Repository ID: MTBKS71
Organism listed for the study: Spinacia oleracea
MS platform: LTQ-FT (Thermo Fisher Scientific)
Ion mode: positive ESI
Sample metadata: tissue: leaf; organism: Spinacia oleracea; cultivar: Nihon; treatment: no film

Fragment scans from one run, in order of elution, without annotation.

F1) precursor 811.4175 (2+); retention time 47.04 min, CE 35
665.826:19 666.555:21 679.714:45 680.461:72 722.664:23 727.868:11 736.232:58 736.971:100 788.514:20 793.159:11 1065.442:11 1164.481:29 1165.492:22 1222.432:13

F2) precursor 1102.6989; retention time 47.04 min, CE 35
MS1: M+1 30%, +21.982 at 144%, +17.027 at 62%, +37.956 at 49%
339.163:7 485.255:20 486.246:20 607.293:10 608.196:11 647.253:17 648.269:25 665.193:83 666.245:100 892.307:8 893.293:9 971.378:7 1044.402:31 1084.528:39

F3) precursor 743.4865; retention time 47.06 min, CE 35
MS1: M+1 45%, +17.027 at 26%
317.174:6 511.057:5 571.301:100 571.943:4 589.304:4 601.452:51 602.500:36 607.213:16 646.923:10 655.973:17 684.500:14 685.563:9 693.341:22 725.263:14

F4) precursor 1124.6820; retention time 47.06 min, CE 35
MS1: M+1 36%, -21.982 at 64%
994.463:6 995.549:8 1038.498:6 1065.626:63 1066.583:100 1067.598:7 1105.516:15 1106.540:26

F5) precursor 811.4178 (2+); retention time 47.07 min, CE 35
665.773:16 666.513:18 680.040:88 680.940:15 722.599:23 736.254:60 736.980:100 788.050:21 793.105:10 1065.385:10 1164.446:25 1165.452:20 1221.498:12 1222.504:12

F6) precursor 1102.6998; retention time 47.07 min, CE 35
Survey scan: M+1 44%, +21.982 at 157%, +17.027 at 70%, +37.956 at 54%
339.104:9 485.229:20 486.254:27 504.156:9 607.240:13 608.242:12 647.202:35 648.358:28 665.237:100 666.313:90 1043.522:10 1044.365:25 1083.281:10 1084.568:40

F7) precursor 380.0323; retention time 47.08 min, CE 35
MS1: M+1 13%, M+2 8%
310.096:12 311.157:41 311.944:100

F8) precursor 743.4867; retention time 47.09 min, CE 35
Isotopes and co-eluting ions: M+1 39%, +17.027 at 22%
311.173:9 497.334:5 571.411:100 601.636:33 602.352:60 607.319:19 656.084:13 679.870:9 681.237:6 684.085:10 693.431:25 694.281:8

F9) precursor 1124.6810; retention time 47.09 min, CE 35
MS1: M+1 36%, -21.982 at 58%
994.529:8 995.575:10 1037.605:5 1038.607:6 1065.518:93 1066.533:100 1067.608:5 1105.550:24 1106.529:27

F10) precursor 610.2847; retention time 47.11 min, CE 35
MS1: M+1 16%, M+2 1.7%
195.127:17 236.209:8 365.241:15 366.261:5 368.194:11 397.158:92 398.245:20 436.170:10 448.150:100 449.279:23 577.287:23 578.296:9

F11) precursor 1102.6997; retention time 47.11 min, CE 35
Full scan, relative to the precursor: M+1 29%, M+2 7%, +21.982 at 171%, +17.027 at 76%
339.061:10 485.327:21 486.279:17 607.303:11 608.256:13 647.252:33 648.334:25 665.196:100 666.260:89 892.426:10 1043.496:8 1044.356:25 1083.613:12 1084.600:38

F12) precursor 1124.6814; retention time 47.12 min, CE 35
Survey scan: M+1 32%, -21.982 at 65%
995.543:8 1038.539:7 1065.658:42 1066.564:100 1067.663:8 1096.640:4 1105.541:7 1106.567:29

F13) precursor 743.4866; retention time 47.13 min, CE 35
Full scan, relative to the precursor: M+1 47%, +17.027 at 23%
311.237:13 313.302:5 335.225:4 533.007:7 571.444:100 601.103:16 602.454:73 607.305:27 623.540:5 646.614:5 655.831:19 656.756:12 693.425:10 725.185:8

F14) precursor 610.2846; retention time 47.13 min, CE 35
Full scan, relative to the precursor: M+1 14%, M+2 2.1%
195.115:18 236.157:9 365.220:13 366.250:5 368.110:11 397.200:100 398.209:21 436.082:13 448.212:100 449.224:20 577.216:24 578.197:8

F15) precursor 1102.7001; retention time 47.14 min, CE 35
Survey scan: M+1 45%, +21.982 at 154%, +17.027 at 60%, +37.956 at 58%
339.089:8 485.329:15 486.253:23 607.284:9 608.321:9 647.265:19 648.271:22 665.182:68 666.194:100 893.095:9 971.592:7 989.260:7 1044.458:16 1084.547:34

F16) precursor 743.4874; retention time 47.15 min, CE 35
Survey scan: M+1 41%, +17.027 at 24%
315.190:8 317.389:7 488.979:6 571.343:100 601.645:23 602.541:61 607.370:15 608.420:8 646.467:12 655.770:19 680.084:5 684.159:14 693.705:25 727.822:8

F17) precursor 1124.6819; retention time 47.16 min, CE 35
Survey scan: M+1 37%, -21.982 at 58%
994.550:5 995.522:8 1038.568:5 1065.566:50 1066.564:100 1067.650:6 1105.464:10 1106.544:26

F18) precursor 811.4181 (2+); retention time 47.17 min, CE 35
665.755:10 666.446:18 679.706:31 680.478:49 722.376:9 722.998:13 736.561:100 737.375:15 788.091:16 793.426:11 1164.461:16 1165.512:15 1221.466:9 1222.463:8

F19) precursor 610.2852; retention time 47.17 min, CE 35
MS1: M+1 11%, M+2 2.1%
195.067:18 236.147:8 365.149:15 366.220:6 368.142:12 397.190:100 398.297:30 436.258:12 448.218:98 449.208:30 577.225:25 578.269:12

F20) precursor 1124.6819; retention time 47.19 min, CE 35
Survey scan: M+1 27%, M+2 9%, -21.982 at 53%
864.439:4 994.617:4 995.691:8 1038.562:7 1065.577:36 1066.548:100 1067.674:7 1096.546:4 1105.543:7 1106.582:25

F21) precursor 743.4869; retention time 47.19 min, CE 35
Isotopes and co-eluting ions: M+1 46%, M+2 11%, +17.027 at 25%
311.379:7 317.287:4 335.253:7 415.273:4 571.434:100 601.487:12 602.386:44 607.199:11 655.836:18 680.024:6 682.284:5 693.366:22 725.048:10 728.085:6

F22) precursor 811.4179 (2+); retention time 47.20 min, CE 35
665.801:13 666.472:16 679.760:33 680.441:50 722.740:22 736.591:100 737.359:14 788.102:19 1065.453:10 1066.423:7 1164.495:16 1165.487:17 1221.534:10 1222.524:9

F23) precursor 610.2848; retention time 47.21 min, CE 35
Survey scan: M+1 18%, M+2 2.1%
195.084:17 236.168:9 365.200:13 366.351:6 368.177:13 397.240:98 398.234:23 436.169:12 448.193:100 449.324:19 577.228:23 578.297:9

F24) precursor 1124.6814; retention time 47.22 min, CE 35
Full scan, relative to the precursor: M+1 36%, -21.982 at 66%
994.491:5 995.477:8 1038.536:6 1065.517:54 1066.533:100 1067.541:9 1096.568:4 1105.596:13 1106.588:25

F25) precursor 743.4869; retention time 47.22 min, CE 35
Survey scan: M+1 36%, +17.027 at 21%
311.213:5 335.070:5 571.413:100 589.436:4 601.314:43 602.324:40 607.232:12 608.212:4 641.481:6 656.006:24 679.942:6 693.446:9 707.191:4 725.376:9

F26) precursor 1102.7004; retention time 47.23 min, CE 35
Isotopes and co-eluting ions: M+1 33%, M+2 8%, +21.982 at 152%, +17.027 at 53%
339.173:9 485.231:25 486.224:23 536.200:7 607.353:10 608.366:11 632.323:7 647.231:25 648.348:32 665.211:79 666.294:100 892.475:9 1044.427:25 1084.561:47

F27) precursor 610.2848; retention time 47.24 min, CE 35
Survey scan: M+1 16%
195.117:18 236.184:9 365.227:13 366.164:5 368.167:10 397.201:94 398.236:27 436.036:15 448.185:100 449.180:24 577.192:25 578.295:9

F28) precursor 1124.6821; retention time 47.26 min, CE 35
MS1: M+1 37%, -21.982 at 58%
995.515:8 1038.570:6 1065.674:22 1066.510:100 1067.497:9 1106.590:26

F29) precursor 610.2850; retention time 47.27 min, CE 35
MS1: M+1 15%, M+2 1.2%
195.074:17 236.166:9 365.188:14 366.221:6 368.183:10 397.229:91 398.235:28 436.163:12 448.154:100 449.160:25 577.175:21 578.278:7

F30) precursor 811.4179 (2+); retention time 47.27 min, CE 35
666.051:24 680.053:70 680.987:13 722.347:10 723.078:10 736.582:100 737.440:16 788.578:15 793.495:7 1065.433:10 1164.449:21 1165.467:14 1221.476:9 1222.467:10

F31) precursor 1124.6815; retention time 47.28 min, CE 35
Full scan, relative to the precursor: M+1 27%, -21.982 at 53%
995.534:10 1038.532:7 1065.722:50 1066.620:100 1067.579:8 1105.502:8 1106.568:30

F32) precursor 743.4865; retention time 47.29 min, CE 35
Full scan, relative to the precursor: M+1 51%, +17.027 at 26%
317.182:4 439.348:6 511.439:6 571.303:100 601.375:13 602.415:43 607.298:15 656.004:37 693.550:25 725.140:9

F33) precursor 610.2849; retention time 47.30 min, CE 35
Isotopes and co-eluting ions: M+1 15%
174.087:4 195.093:17 236.167:9 365.247:13 366.193:5 368.164:11 397.221:96 398.285:25 436.152:12 448.174:100 449.202:22 577.200:25 578.185:10

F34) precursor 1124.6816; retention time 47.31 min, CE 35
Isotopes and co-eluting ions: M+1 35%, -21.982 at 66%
994.573:8 995.571:8 1037.675:5 1038.597:6 1065.580:90 1066.568:100 1067.540:5 1105.548:21 1106.576:27

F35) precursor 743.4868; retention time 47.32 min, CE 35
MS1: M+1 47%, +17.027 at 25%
571.407:100 600.736:6 601.464:24 602.424:45 607.379:19 646.650:11 655.507:11 684.154:9 693.607:21 725.252:11 727.922:9

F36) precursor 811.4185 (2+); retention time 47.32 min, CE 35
666.065:20 666.910:7 679.762:37 680.482:53 722.641:20 728.000:7 736.582:100 737.440:19 788.444:11 1065.310:10 1164.548:19 1165.497:16 1221.522:8 1222.482:9

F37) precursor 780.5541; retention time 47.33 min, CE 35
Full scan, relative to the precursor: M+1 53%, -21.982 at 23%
500.489:76 502.365:90 505.257:15 518.376:48 519.450:42 520.399:44 596.344:34 639.477:15 667.722:27 682.714:20 697.515:30 720.218:100 720.996:41 763.329:24

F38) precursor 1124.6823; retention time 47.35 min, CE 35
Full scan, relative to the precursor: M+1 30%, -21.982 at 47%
994.533:5 995.514:8 1038.518:6 1065.495:44 1066.536:100 1067.584:8 1105.555:10 1106.587:26

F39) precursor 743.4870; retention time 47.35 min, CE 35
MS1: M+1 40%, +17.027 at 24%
415.297:5 571.269:100 601.398:43 602.385:60 607.222:12 655.565:18 656.404:10 678.695:6 680.077:11 684.477:8 693.560:21 709.170:6 725.311:6 731.318:6

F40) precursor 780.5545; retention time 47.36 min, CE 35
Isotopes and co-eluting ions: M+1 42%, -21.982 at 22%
500.216:100 501.165:13 502.402:32 518.458:41 520.390:27 521.510:10 577.117:10 597.429:35 646.270:8 682.632:32 694.498:21 697.464:64 720.425:63 721.413:21

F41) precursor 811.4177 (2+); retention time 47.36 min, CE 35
666.092:25 680.088:73 680.936:12 722.426:9 723.064:13 736.563:100 737.375:20 787.883:12 788.692:11 1065.328:11 1164.497:18 1165.483:14 1221.462:11 1222.491:11

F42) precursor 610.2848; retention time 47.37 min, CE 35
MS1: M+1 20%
195.078:17 236.234:9 365.205:16 366.165:5 368.142:10 397.214:98 398.197:23 436.109:15 448.201:100 449.221:21 577.235:22 578.323:8

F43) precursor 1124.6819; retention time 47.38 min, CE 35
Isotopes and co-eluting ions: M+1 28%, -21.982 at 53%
994.528:4 995.544:8 1038.550:6 1065.574:38 1066.553:100 1067.697:6 1105.709:8 1106.617:24

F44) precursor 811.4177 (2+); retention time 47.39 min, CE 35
666.081:23 680.008:59 680.912:18 722.662:20 727.697:6 736.628:100 737.449:19 788.086:14 793.994:6 1065.403:8 1164.460:15 1165.458:16 1221.539:8 1222.515:10

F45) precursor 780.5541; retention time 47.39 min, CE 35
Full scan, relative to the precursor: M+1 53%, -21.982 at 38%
285.213:23 452.319:18 500.308:100 502.327:62 518.310:25 520.386:43 564.499:13 597.364:18 638.895:33 694.522:17 697.392:40 720.411:32 721.230:40 723.677:13

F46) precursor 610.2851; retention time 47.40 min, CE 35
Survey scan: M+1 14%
195.211:18 236.218:10 365.215:15 366.284:6 368.172:11 397.189:95 398.213:27 436.091:14 448.155:100 449.140:26 577.204:23 578.257:10

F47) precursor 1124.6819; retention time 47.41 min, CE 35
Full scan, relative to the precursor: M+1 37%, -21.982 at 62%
994.528:6 995.532:8 1038.603:5 1065.518:56 1066.535:100 1067.597:6 1096.515:4 1105.562:13 1106.587:24

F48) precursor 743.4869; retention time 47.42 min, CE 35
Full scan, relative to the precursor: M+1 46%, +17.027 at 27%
311.255:11 317.241:7 571.488:100 601.432:31 602.647:54 607.299:16 608.461:11 647.120:9 655.691:7 656.424:7 684.245:8 687.583:6 693.547:72 725.101:10

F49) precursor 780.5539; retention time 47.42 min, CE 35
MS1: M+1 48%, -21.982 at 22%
492.504:28 500.466:77 501.515:14 502.171:21 518.472:28 596.544:14 597.383:21 639.320:21 663.314:17 668.508:17 682.789:30 697.307:53 720.479:100 721.442:40

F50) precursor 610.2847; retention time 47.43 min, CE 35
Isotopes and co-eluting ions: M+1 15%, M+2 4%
195.219:18 236.189:11 365.201:14 366.278:6 368.159:13 397.167:98 398.214:23 436.089:15 448.146:100 449.181:23 577.174:24 578.271:9

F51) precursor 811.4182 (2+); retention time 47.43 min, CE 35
666.104:24 680.044:78 681.008:12 722.354:10 723.089:11 736.512:100 737.365:19 788.099:18 793.560:7 1065.361:10 1164.427:21 1165.495:15 1221.476:12 1222.480:9

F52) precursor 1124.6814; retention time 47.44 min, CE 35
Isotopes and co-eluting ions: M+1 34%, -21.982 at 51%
995.591:8 1038.596:7 1065.682:43 1066.543:100 1067.563:7 1105.650:7 1106.596:25

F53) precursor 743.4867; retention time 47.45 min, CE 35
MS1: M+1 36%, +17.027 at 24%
311.202:13 317.324:5 335.329:18 571.425:100 595.060:4 601.575:15 602.468:52 607.165:15 656.359:9 693.197:19 694.071:4 725.424:6

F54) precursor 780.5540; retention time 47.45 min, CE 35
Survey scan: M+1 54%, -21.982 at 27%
425.173:17 500.306:78 502.368:41 512.990:17 518.140:62 520.194:46 563.656:15 596.497:39 639.176:19 680.629:30 682.811:26 697.328:100 720.434:30 721.632:32

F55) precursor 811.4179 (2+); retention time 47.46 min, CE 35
665.998:29 680.014:100 680.913:21 722.613:23 736.205:73 736.983:97 787.667:10 788.494:15 1065.401:12 1066.408:10 1164.404:26 1165.458:18 1221.498:11 1222.515:12

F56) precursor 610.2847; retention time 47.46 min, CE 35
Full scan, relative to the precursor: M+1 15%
195.082:16 236.075:7 365.205:15 366.190:4 368.133:10 397.211:91 398.299:24 436.204:13 448.208:100 449.182:23 577.264:23 578.307:10

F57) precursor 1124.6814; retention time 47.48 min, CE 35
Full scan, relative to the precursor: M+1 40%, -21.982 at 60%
995.525:7 1038.553:6 1065.603:18 1066.527:100 1067.631:8 1105.885:5 1106.640:23

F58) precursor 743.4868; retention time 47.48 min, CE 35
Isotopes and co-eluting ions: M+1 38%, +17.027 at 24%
448.154:8 450.107:7 571.442:100 601.397:35 602.380:55 607.170:11 608.258:6 613.939:5 646.640:10 655.783:10 656.500:6 672.268:5 693.548:35 725.344:14

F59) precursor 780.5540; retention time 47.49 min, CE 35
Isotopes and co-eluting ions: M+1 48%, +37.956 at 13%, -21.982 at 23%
379.020:15 442.227:18 500.387:100 502.368:53 518.511:15 520.319:64 548.337:31 597.349:28 639.349:44 668.546:20 697.365:62 720.421:67 721.242:22 745.111:19

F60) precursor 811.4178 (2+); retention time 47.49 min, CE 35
665.727:9 666.328:12 680.006:69 680.936:14 722.324:9 723.021:9 736.506:100 737.378:19 788.128:19 1065.378:10 1164.461:21 1165.463:15 1221.500:10 1222.527:8

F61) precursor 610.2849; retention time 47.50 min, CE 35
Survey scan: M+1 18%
195.173:17 236.209:9 365.221:11 366.230:6 368.173:10 397.235:98 398.237:25 436.071:13 448.139:100 449.123:28 577.199:22 578.299:9

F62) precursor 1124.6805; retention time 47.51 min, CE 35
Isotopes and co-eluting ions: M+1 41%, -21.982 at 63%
994.523:6 995.520:7 1037.595:5 1038.528:5 1065.577:68 1066.544:100 1067.615:6 1105.530:16 1106.544:27

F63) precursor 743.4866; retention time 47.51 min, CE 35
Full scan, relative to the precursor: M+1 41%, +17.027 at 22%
335.333:7 391.084:5 450.244:4 497.358:5 571.350:100 601.430:19 602.427:74 607.206:18 608.085:4 655.814:16 665.931:6 693.738:29 725.064:15 728.429:5

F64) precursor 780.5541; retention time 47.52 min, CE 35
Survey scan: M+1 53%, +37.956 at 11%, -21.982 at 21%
500.293:64 501.569:47 502.376:31 518.128:36 520.091:37 554.419:22 597.347:51 636.459:25 639.383:36 680.546:24 681.617:19 697.355:43 720.342:100 721.618:42

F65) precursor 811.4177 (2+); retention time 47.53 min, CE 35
666.054:18 680.081:65 680.945:11 722.305:8 723.031:11 727.713:7 736.565:100 737.466:16 788.104:14 1065.418:10 1164.469:19 1165.529:12 1221.491:9 1222.468:7

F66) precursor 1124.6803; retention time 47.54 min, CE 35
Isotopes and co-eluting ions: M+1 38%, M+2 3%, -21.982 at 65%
995.519:9 1038.562:6 1065.598:26 1066.542:100 1067.521:7 1105.714:7 1106.598:27

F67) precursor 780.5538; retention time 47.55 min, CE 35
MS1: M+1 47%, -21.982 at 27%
307.065:27 430.379:23 500.272:91 501.256:48 502.216:50 518.312:57 520.470:32 585.753:48 596.998:84 639.431:100 680.543:35 719.805:34 721.358:44 762.877:23

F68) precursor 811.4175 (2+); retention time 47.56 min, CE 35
666.045:22 680.048:73 680.960:12 722.714:23 728.021:6 736.562:100 737.441:15 788.067:16 1065.412:8 1066.363:6 1164.533:19 1165.459:14 1221.437:10 1222.444:8

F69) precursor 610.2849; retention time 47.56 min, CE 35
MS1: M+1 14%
195.133:19 236.216:10 365.207:13 366.279:4 368.145:11 397.168:100 398.190:24 436.213:13 448.198:98 449.249:24 577.208:25 578.241:10

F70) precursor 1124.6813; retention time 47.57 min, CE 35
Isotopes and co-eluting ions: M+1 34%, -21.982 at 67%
864.531:5 994.790:5 995.590:8 1038.567:9 1065.645:45 1066.573:100 1067.668:8 1096.538:5 1105.516:8 1106.537:30

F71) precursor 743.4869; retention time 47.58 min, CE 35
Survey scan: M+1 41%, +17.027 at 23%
317.259:7 571.410:100 601.511:24 602.556:66 605.094:7 607.256:27 655.826:14 679.419:12 683.941:10 693.558:52 694.664:7 707.183:7 724.987:11 728.255:10

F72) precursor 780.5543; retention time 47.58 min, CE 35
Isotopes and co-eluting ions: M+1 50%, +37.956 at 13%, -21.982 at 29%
282.933:19 473.031:18 500.398:100 502.279:80 520.340:45 568.168:19 586.389:37 596.622:35 597.366:23 654.658:51 697.377:23 720.547:87 721.546:41 762.543:28

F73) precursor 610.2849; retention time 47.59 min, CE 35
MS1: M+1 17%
195.162:17 224.094:4 236.148:8 365.215:14 366.271:5 368.203:10 397.194:100 398.205:23 436.172:13 448.212:99 449.194:23 577.207:24 578.299:7

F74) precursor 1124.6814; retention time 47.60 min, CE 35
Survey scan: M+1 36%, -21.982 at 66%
994.507:6 995.518:9 1038.539:6 1065.571:60 1066.539:100 1067.537:6 1105.547:13 1106.580:26

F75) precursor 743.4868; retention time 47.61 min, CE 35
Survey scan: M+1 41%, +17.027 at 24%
335.313:16 497.568:12 571.526:100 589.431:6 600.929:19 601.830:14 602.561:50 607.328:9 608.329:11 655.906:17 680.309:11 684.678:7 693.655:37 728.100:7

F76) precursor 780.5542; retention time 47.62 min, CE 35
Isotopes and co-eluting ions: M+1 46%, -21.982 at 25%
491.879:16 500.260:47 502.552:100 518.356:74 520.315:39 577.588:11 586.469:25 587.508:13 635.141:18 639.354:32 697.230:77 720.087:55 721.091:58 722.033:12

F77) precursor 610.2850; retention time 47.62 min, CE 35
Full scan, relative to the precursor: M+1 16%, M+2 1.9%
195.087:21 236.108:10 365.190:13 366.247:6 368.135:12 397.193:95 398.214:26 436.097:15 448.164:100 449.194:27 577.208:26 578.272:10

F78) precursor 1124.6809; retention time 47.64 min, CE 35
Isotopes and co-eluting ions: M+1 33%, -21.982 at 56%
994.413:4 995.499:8 1038.556:6 1065.516:45 1066.552:100 1067.607:7 1096.602:4 1105.566:10 1106.603:26

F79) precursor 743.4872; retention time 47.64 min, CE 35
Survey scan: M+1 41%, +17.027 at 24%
317.327:10 406.411:8 446.938:8 449.343:9 571.327:100 601.460:57 602.517:41 607.145:32 655.867:32 656.614:18 693.352:57 694.295:7 725.072:21 727.753:12

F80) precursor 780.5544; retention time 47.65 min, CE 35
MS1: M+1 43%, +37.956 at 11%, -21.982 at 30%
489.133:19 494.756:21 500.352:100 501.391:30 502.383:70 519.956:20 568.348:56 585.700:39 586.587:21 587.351:25 639.505:39 697.474:75 720.354:63 721.326:69

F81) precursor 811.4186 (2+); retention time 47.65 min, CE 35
666.092:22 679.795:35 680.517:42 722.632:18 728.016:6 736.565:100 737.426:14 788.048:17 793.184:6 1065.346:8 1164.432:22 1165.486:14 1221.446:11 1222.484:9

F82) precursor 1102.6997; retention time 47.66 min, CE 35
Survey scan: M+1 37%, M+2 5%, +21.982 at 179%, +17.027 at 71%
485.329:27 486.277:27 487.153:8 504.264:12 607.296:10 608.278:10 647.218:26 648.316:31 665.190:73 666.295:100 892.349:8 989.479:7 1044.544:25 1084.407:40

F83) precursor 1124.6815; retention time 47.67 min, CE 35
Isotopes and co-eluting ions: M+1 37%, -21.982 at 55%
863.323:4 994.556:7 995.535:9 1037.576:5 1038.590:6 1065.518:87 1066.547:100 1067.693:5 1105.527:20 1106.559:27

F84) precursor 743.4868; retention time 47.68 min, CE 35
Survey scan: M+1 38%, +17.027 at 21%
311.271:13 571.461:100 589.143:8 601.287:9 602.464:52 607.198:33 608.134:9 647.147:8 655.804:27 684.330:20 694.037:8 722.708:12 725.250:30 726.812:9

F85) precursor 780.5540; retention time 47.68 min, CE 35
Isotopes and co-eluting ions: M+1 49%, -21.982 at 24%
307.259:26 501.399:40 502.379:46 518.362:100 519.706:44 568.277:29 586.533:67 587.404:38 597.331:75 639.273:50 668.154:22 720.403:37 721.352:63 763.067:26

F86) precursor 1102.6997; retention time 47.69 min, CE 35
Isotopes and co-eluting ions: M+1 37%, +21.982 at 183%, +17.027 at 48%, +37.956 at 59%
485.287:19 486.189:23 504.242:7 607.235:12 608.324:11 647.214:31 648.286:34 665.274:100 666.208:96 892.343:11 893.354:7 1044.313:23 1083.414:8 1084.475:41

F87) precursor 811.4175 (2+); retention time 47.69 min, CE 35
665.756:10 666.530:13 680.012:69 681.058:11 722.608:17 736.543:100 737.437:15 788.050:17 793.531:8 1065.392:9 1164.441:20 1165.463:11 1221.417:10 1222.481:8

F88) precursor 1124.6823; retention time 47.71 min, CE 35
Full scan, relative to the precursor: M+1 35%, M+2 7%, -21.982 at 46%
995.514:11 1038.541:8 1065.750:57 1066.606:100 1067.672:8 1105.632:11 1106.590:29

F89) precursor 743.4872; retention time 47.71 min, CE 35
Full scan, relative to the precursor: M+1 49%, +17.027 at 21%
311.128:6 317.268:10 379.354:10 465.329:6 571.445:100 600.997:23 601.628:21 602.419:34 607.320:16 608.242:5 684.528:12 693.464:30 711.690:7 725.101:16

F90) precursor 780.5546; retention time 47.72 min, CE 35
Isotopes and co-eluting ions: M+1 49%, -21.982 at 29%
334.403:18 492.753:20 500.321:100 502.312:91 568.468:20 569.365:17 585.207:20 586.344:63 653.100:30 668.138:21 697.354:41 720.536:84 721.435:29 763.746:17

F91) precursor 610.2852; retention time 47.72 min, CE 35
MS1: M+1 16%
195.106:19 236.141:10 365.215:14 366.248:6 368.164:12 397.221:100 398.212:27 436.149:13 448.129:100 449.163:30 577.184:23 578.295:10
